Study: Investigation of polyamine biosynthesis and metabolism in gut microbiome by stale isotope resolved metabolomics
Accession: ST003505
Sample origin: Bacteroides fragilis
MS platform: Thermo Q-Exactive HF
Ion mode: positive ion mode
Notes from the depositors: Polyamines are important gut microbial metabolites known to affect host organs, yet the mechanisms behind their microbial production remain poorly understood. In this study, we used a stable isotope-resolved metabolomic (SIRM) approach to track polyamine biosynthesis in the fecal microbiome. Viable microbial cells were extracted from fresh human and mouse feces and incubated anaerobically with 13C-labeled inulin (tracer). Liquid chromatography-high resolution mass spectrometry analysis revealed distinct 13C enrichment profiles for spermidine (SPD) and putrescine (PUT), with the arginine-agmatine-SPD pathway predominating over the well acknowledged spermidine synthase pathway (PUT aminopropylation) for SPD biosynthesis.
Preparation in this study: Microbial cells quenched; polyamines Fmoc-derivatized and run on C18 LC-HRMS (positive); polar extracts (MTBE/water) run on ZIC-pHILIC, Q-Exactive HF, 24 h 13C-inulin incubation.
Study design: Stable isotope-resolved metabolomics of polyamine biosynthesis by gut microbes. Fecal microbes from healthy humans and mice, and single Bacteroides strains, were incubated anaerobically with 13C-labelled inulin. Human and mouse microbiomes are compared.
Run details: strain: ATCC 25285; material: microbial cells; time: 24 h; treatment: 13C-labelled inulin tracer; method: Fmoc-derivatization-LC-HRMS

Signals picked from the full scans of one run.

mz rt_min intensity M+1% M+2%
106.0503 7.36 1.9e6 - -
328.1180 7.36 1.6e6 - -
239.5862 7.37 4.1e6 - -
331.1442 7.37 1.6e6 26 -
255.2068 7.37 8.3e5 20 -
192.5415 7.37 8.0e5 24 -
130.0081 7.40 6.9e6 - -
102.0135 7.40 6.5e6 - -
226.1187 7.40 6.2e6 11 -
102.0343 7.40 5.0e6 - -
482.1868 7.40 3.7e6 27 -
130.1592 7.40 2.3e6 - -
200.1395 7.40 1.7e6 - -
444.1895 7.40 1.5e6 29 -
372.1808 7.40 1.1e6 - -
240.0880 7.40 1.1e6 - -
183.1130 7.40 8.0e5 - -
251.0942 7.41 7.5e6 24 -
82.5377 7.41 2.9e6 - -
366.1135 7.42 1.1e6 22 -
344.1316 7.43 6.4e6 20 6
325.1547 7.43 1.6e6 - -
389.1893 7.43 1.2e6 30 -
320.2585 7.43 1.1e6 29 19
355.1281 7.44 1.5e6 - -
218.0651 7.44 1.2e6 - -
319.1441 7.44 1.1e6 29 -
82.5377 7.45 3.0e6 - -
100.0398 7.45 1.4e6 - -
353.2475 7.45 9.9e5 27 -
389.2686 7.45 8.6e5 29 -
236.1413 7.46 1.1e6 - -
274.2652 7.47 3.9e6 21 21
316.2847 7.48 5.4e6 24 21
88.0237 7.48 1.3e6 - -
376.1634 7.49 3.1e6 23 -
484.7149 7.49 1.0e6 52 -
158.0925 7.50 5.0e6 - -
79.0185 7.50 2.3e6 - -
337.1547 7.50 2.0e6 25 -
670.2724 7.50 1.2e6 40 -
304.3121 7.50 1.0e6 - -
284.2585 7.50 8.7e5 22 -
159.0766 7.50 8.3e5 - -
205.5731 7.51 7.8e5 35 -
115.0869 7.52 1.4e6 - -
102.0135 7.53 6.9e6 - -
145.0353 7.53 1.3e6 - -
356.1876 7.53 1.0e6 - -
82.0144 7.54 8.0e5 - -
276.5940 7.57 3.4e6 37 -
258.2792 7.57 1.7e6 18 -
574.2128 7.57 8.8e5 40 -
514.2338 7.58 7.6e6 34 7
130.0081 7.58 7.1e6 - -
590.3014 7.58 7.1e6 42 10
110.0204 7.58 1.4e6 - -
318.1449 7.58 1.0e6 - -
91.0281 7.58 1.0e6 - -
102.0134 7.59 6.1e6 - -
111.0395 7.59 5.9e6 - -
457.1870 7.59 4.8e6 31 -
82.5377 7.59 3.7e6 - -
315.1240 7.59 3.3e6 24 -
137.0459 7.59 2.7e6 - -
390.3578 7.59 2.4e6 24 -
94.0456 7.59 2.1e6 - -
143.9969 7.59 1.5e6 - -
154.9903 7.59 1.2e6 - -
257.0459 7.59 8.6e5 - -
579.2813 7.59 8.5e5 - -
185.0235 7.59 8.0e5 - -
98.5125 7.61 3.3e6 - -
362.3264 7.62 7.9e5 - -
111.0394 7.64 5.6e6 - -
718.3054 7.65 3.8e6 51 14
82.5377 7.65 3.0e6 - -
318.3004 7.65 2.9e6 - -
304.8737 7.65 8.8e5 - -
943.5259 7.65 7.8e5 59 -
125.9864 7.66 3.3e6 - -
735.3206 7.66 3.1e6 54 21
100.0333 7.66 1.1e6 - -
420.1553 7.66 1.0e6 30 -
113.9640 7.68 2.0e6 - -
79.0185 7.69 3.2e6 - -
238.1261 7.69 1.7e6 18 -
84.9603 7.69 1.7e6 - -
88.0237 7.69 1.6e6 - -
199.5492 7.69 1.4e6 23 -
508.2023 7.70 1.9e6 28 -
208.5545 7.70 1.0e6 - -
120.0657 7.71 4.5e6 - -
264.1018 7.71 3.9e6 - -
342.1337 7.71 3.8e6 21 -
733.4895 7.71 2.8e6 56 28
412.0970 7.71 2.2e6 - -
171.0917 7.71 2.0e6 16 -
384.1020 7.71 1.7e6 19 -
602.3011 7.72 3.6e6 38 -
